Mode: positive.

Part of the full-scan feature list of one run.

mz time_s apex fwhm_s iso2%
415.755 1080 2.6e1 6 -
185.916 1080 2.5e1 4 -
260.876 1080 2.0e1 4 -
225.896 1080 1.9e1 7 -
165.447 1081 6.1e1 13 -
455.767 1081 3.9e1 5 -
125.472 1081 2.3e1 3 -
136.462 1081 2.1e1 6 -
241.391 1081 1.7e1 4 -
771.545 1081 1.3e1 3 -
611.635 1081 1.2e1 5 -
309.846 1081 2.7e1 4 -
654.636 1081 1.8e1 4 -
474.771 1081 1.3e1 6 -
133.925 1081 1.1e1 5 -
210.927 1082 5.1e1 4 -
149.956 1082 3.6e1 7 -
332.878 1082 2.2e1 6 -
427.778 1082 1.8e1 5 -
180.985 1082 1.4e1 4 -
310.849 1082 5.9e1 13 -
146.979 1082 2.6e1 7 -
293.847 1083 6.6e1 12 -
131.931 1083 2.1e1 12 -
153.944 1083 1.9e1 12 -
125.970 1083 1.8e1 4 -
174.450 1083 1.2e1 8 -
112.957 1083 5.6e1 9 -
133.969 1083 2.5e1 6 -
480.735 1083 1.3e1 4 -
574.685 1083 1.3e1 4 -
408.790 1084 2.7e1 3 -
138.992 1084 1.4e1 7 -
288.888 1084 1.3e1 5 -
111.523 1084 1.2e1 5 -
139.966 1085 6.6e1 10 -
241.395 1085 1.9e1 5 -
152.999 1085 1.4e1 4 -
166.447 1085 1.1e1 8 -
203.396 1085 1.1e1 7 -
410.770 1086 3.7e1 5 -
363.791 1086 3.4e1 7 -
287.886 1086 6.9e1 9 -
223.912 1086 2.3e1 5 -
503.777 1086 1.1e1 4 -
140.955 1087 2.3e1 4 -
275.883 1087 2.5e1 3 -
169.982 1088 1.4e1 5 -
103.958 1088 1.3e1 6 -
217.860 1088 1.3e1 4 -
176.971 1088 1.2e1 3 -
145.960 1088 1.7e1 6 -
289.888 1088 1.0e1 3 -
125.965 1089 1.3e1 6 -
139.967 1089 7.3e1 5 -
236.947 1089 2.2e1 4 -
144.933 1089 1.6e1 7 -
291.864 1089 1.5e1 3 -
203.400 1089 1.4e1 3 -
145.929 1090 3.0e1 5 -
318.797 1090 1.9e1 4 -
134.478 1090 1.1e1 4 -
143.959 1090 4.6e1 11 -
413.754 1090 1.1e1 3 -
363.786 1091 3.2e1 6 -
455.760 1091 1.1e1 4 -
112.020 1091 1.4e1 4 -
153.949 1092 1.8e1 5 -
185.969 1092 1.6e1 4 -
151.947 1092 1.1e1 5 -
108.961 1092 1.0e1 3 -
247.876 1092 1.1e1 4 -
310.855 1093 3.5e1 5 -
385.830 1094 1.9e1 5 -
131.970 1094 1.6e1 4 -
236.942 1094 1.6e1 7 -
126.967 1094 1.4e1 4 -
163.944 1094 1.3e1 4 -
338.842 1096 3.9e1 3 -
149.951 1096 2.2e1 7 -
182.981 1096 5.5e1 5 -
112.958 1096 3.0e1 8 -
263.866 1096 2.6e1 5 -
156.964 1096 2.1e1 4 -
153.944 1096 1.5e1 5 -
115.966 1097 3.2e1 7 -
287.890 1097 2.2e1 6 -
338.848 1098 3.6e1 3 -
131.977 1098 1.4e1 4 -
144.936 1098 1.1e1 3 -
234.948 1099 3.0e1 3 -
310.848 1099 3.3e1 9 -
117.936 1099 2.7e1 3 -
165.443 1100 1.6e1 4 -
139.968 1100 4.4e1 5 -
303.878 1101 1.6e1 6 -
145.933 1103 4.8e1 6 -
408.791 1103 1.9e1 4 -
143.959 1103 4.2e1 12 -
117.934 1104 4.5e1 6 -
234.948 1105 1.7e1 5 -
140.958 1105 1.1e1 3 -
128.953 1106 6.5e1 14 -
142.961 1106 4.0e1 12 -
163.940 1106 1.3e1 7 -
184.984 1106 1.1e1 4 -
107.951 1108 1.5e1 8 -
135.944 1108 2.2e1 7 -
156.975 1108 1.2e1 4 -
145.929 1110 4.3e1 5 -
117.937 1110 3.8e1 3 -
263.866 1110 2.4e1 5 -
146.939 1110 2.2e1 12 -
111.975 1110 1.8e1 3 -
143.956 1111 3.7e1 4 -
259.882 1111 1.2e1 4 -
293.855 1113 1.2e1 6 -
143.961 1114 3.6e1 3 -
338.837 1114 1.9e1 6 -
139.965 1115 3.0e1 6 -
234.945 1115 1.0e1 4 -
100.931 1117 1.7e1 7 -
145.936 1118 4.8e1 6 -
107.950 1118 2.0e1 6 -
414.739 1118 1.3e1 9 -
114.964 1118 2.1e1 4 -
135.946 1119 2.5e1 8 -
263.872 1119 1.6e1 4 -
235.870 1119 1.7e1 3 -
107.949 1123 2.2e1 5 -
246.864 1123 2.0e1 6 -
258.887 1124 3.7e1 15 -
100.934 1124 1.9e1 2 -
114.964 1124 1.5e1 3 -
142.959 1125 2.4e1 2 -
159.965 1125 2.0e1 4 -
128.951 1126 4.5e1 7 -
143.960 1128 3.5e1 25 -
186.961 1129 3.3e1 5 -
241.881 1129 1.2e1 5 -
107.953 1130 2.1e1 7 -
107.948 1131 2.5e1 3 -
117.939 1132 4.4e1 7 -
139.962 1133 2.6e1 6 -
338.845 1133 1.5e1 4 -
112.953 1134 1.1e1 3 -
246.860 1135 1.3e1 4 -
146.933 1136 2.0e1 3 -
128.952 1137 4.4e1 11 -
130.969 1137 4.2e1 7 -
142.961 1137 2.3e1 12 -
193.922 1137 1.5e1 5 -
107.950 1139 2.2e1 8 -
142.967 1139 2.1e1 5 -
146.939 1140 2.7e1 4 -
139.964 1140 2.0e1 4 -
128.949 1141 3.6e1 6 -
163.940 1142 2.0e1 6 -
195.906 1142 1.1e1 5 -
100.933 1145 2.4e1 18 -
100.936 1146 1.5e1 6 -
145.932 1146 3.6e1 5 -
142.965 1147 1.7e1 3 -
107.953 1148 2.4e1 7 -
186.956 1151 2.2e1 8 -
146.938 1152 2.4e1 10 -
149.952 1153 1.2e1 8 -
111.971 1153 1.1e1 4 -
114.962 1153 1.1e1 10 -
128.948 1154 3.1e1 6 -
143.960 1154 3.1e1 9 -
159.968 1157 2.2e1 3 -
145.932 1158 5.7e1 10 -
145.926 1161 3.7e1 3 -
258.884 1162 1.4e1 5 -
139.964 1162 1.4e1 8 -
195.913 1163 1.3e1 5 -
113.966 1164 5.0e1 14 -
145.931 1165 4.1e1 4 -
